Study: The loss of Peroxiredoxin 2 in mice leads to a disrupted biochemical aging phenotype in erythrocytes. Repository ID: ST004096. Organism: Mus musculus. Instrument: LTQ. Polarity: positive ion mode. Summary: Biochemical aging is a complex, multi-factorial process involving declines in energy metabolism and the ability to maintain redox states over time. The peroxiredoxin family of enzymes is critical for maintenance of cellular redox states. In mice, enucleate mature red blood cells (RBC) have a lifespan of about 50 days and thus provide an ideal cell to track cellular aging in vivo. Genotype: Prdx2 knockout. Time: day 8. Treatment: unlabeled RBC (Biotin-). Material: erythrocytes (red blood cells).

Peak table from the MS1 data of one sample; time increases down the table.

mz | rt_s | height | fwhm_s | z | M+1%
575.5 | 277 | 1.3e4 | 3 | - | -
340.2 | 277 | 1.2e4 | 13 | - | -
585.3 | 277 | 1.0e4 | 3 | - | -
592.2 | 277 | 8.9e3 | 5 | - | -
338.2 | 277 | 3.1e4 | 3 | - | -
431.2 | 277 | 3.1e4 | 2 | 1 | 35
270.2 | 277 | 2.8e4 | 3 | - | -
313.1 | 277 | 2.4e4 | 5 | - | -
595.1 | 277 | 1.5e4 | 3 | - | -
339.2 | 277 | 1.4e4 | 3 | - | -
597.4 | 277 | 1.1e4 | 2 | - | -
643.0 | 277 | 6.6e3 | 7 | - | -
268.2 | 278 | 6.0e4 | 3 | - | -
315.1 | 278 | 6.0e4 | 2 | - | -
426.1 | 278 | 5.9e4 | 2 | 1 | 30
167.0 | 278 | 5.5e4 | 120 | - | -
269.2 | 278 | 5.0e4 | 2 | - | -
337.2 | 278 | 3.4e4 | 3 | - | -
329.3 | 278 | 2.6e4 | 3 | - | -
606.0 | 278 | 2.0e4 | 3 | 1 | 62
811.0 | 278 | 1.5e4 | 8 | - | -
608.5 | 278 | 1.1e4 | 3 | - | -
422.1 | 278 | 1.1e4 | 3 | - | -
832.2 | 278 | 1.1e4 | 5 | - | -
538.1 | 278 | 8.7e3 | 2 | 1 | 45
449.7 | 278 | 8.2e3 | 3 | - | -
429.3 | 278 | 7.8e3 | 4 | - | -
593.1 | 278 | 6.7e3 | 2 | - | -
834.4 | 278 | 6.7e3 | 3 | - | -
207.0 | 278 | 4.7e4 | 9 | - | -
418.3 | 278 | 3.9e4 | 4 | - | -
267.2 | 278 | 1.9e4 | 5 | - | -
322.3 | 278 | 1.3e4 | 17 | - | -
291.1 | 278 | 1.1e4 | 7 | - | -
604.4 | 278 | 1.1e4 | 1 | - | -
632.2 | 278 | 9.8e3 | 4 | - | -
429.9 | 278 | 7.0e3 | 4 | - | -
612.3 | 278 | 7.0e3 | 3 | - | -
261.1 | 278 | 3.0e4 | 4 | - | -
623.7 | 278 | 1.3e4 | 3 | 1 | 51
404.1 | 278 | 1.2e4 | 4 | - | -
357.3 | 278 | 9.8e3 | 4 | - | -
609.4 | 278 | 7.9e3 | 3 | - | -
613.0 | 278 | 7.6e3 | 6 | - | -
619.8 | 278 | 7.4e3 | 7 | - | -
808.4 | 278 | 6.7e3 | 5 | - | -
628.1 | 279 | 2.6e4 | 2 | 1 | 65
246.1 | 279 | 2.3e4 | 11 | - | -
352.2 | 279 | 1.2e4 | 6 | - | -
633.3 | 279 | 7.5e3 | 5 | - | -
639.1 | 279 | 3.1e4 | 2 | - | -
636.2 | 279 | 7.4e3 | 2 | - | -
106.3 | 279 | 6.6e3 | 3 | - | -
626.2 | 280 | 1.1e4 | 2 | - | -
486.3 | 280 | 8.2e3 | 9 | - | -
650.1 | 280 | 2.2e4 | 2 | - | -
651.3 | 280 | 2.1e4 | 2 | - | -
263.2 | 280 | 1.3e4 | 9 | - | -
156.2 | 280 | 1.0e4 | 9 | - | -
523.5 | 280 | 7.0e3 | 4 | - | -
653.7 | 280 | 6.9e3 | 5 | - | -
637.5 | 280 | 6.7e3 | 2 | - | -
241.1 | 281 | 4.5e4 | 3 | - | -
240.0 | 281 | 3.1e4 | 3 | - | -
661.2 | 281 | 2.7e4 | 2 | - | -
662.2 | 281 | 2.0e4 | 3 | - | -
524.4 | 281 | 1.1e4 | 3 | - | -
647.1 | 281 | 1.0e4 | 3 | - | -
516.4 | 281 | 8.0e3 | 1 | - | -
386.1 | 281 | 7.4e3 | 3 | - | -
351.2 | 281 | 7.3e3 | 7 | - | -
460.2 | 281 | 6.9e3 | 11 | - | -
833.9 | 281 | 6.8e3 | 4 | - | -
281.9 | 281 | 4.8e4 | 2 | - | -
175.0 | 281 | 4.7e4 | 85 | - | -
129.1 | 281 | 4.5e4 | 57 | - | -
672.0 | 281 | 4.0e4 | 2 | 1 | 49
242.1 | 281 | 2.4e4 | 3 | - | -
300.1 | 281 | 2.2e4 | 8 | - | -
541.5 | 281 | 1.8e4 | 3 | - | -
648.2 | 281 | 1.5e4 | 3 | - | -
663.5 | 281 | 1.4e4 | 3 | - | -
379.2 | 281 | 1.2e4 | 3 | - | -
668.8 | 281 | 1.2e4 | 2 | - | -
657.4 | 281 | 1.1e4 | 2 | - | -
659.2 | 281 | 1.1e4 | 3 | - | -
368.2 | 281 | 1.0e4 | 7 | - | -
533.2 | 281 | 8.8e3 | 3 | - | -
474.4 | 281 | 8.8e3 | 2 | - | -
644.1 | 281 | 8.0e3 | 2 | - | -
544.2 | 281 | 7.1e3 | 4 | - | -
222.3 | 281 | 3.0e4 | 4 | - | -
148.3 | 281 | 2.9e4 | 14 | - | -
684.4 | 281 | 2.4e4 | 3 | 1 | 44
678.7 | 281 | 2.0e4 | 2 | - | -
410.5 | 281 | 1.8e4 | 3 | - | -
542.2 | 281 | 1.4e4 | 3 | 1 | 56
674.4 | 281 | 1.4e4 | 2 | - | -
275.1 | 281 | 1.1e4 | 10 | - | -
350.2 | 281 | 1.1e4 | 5 | - | -
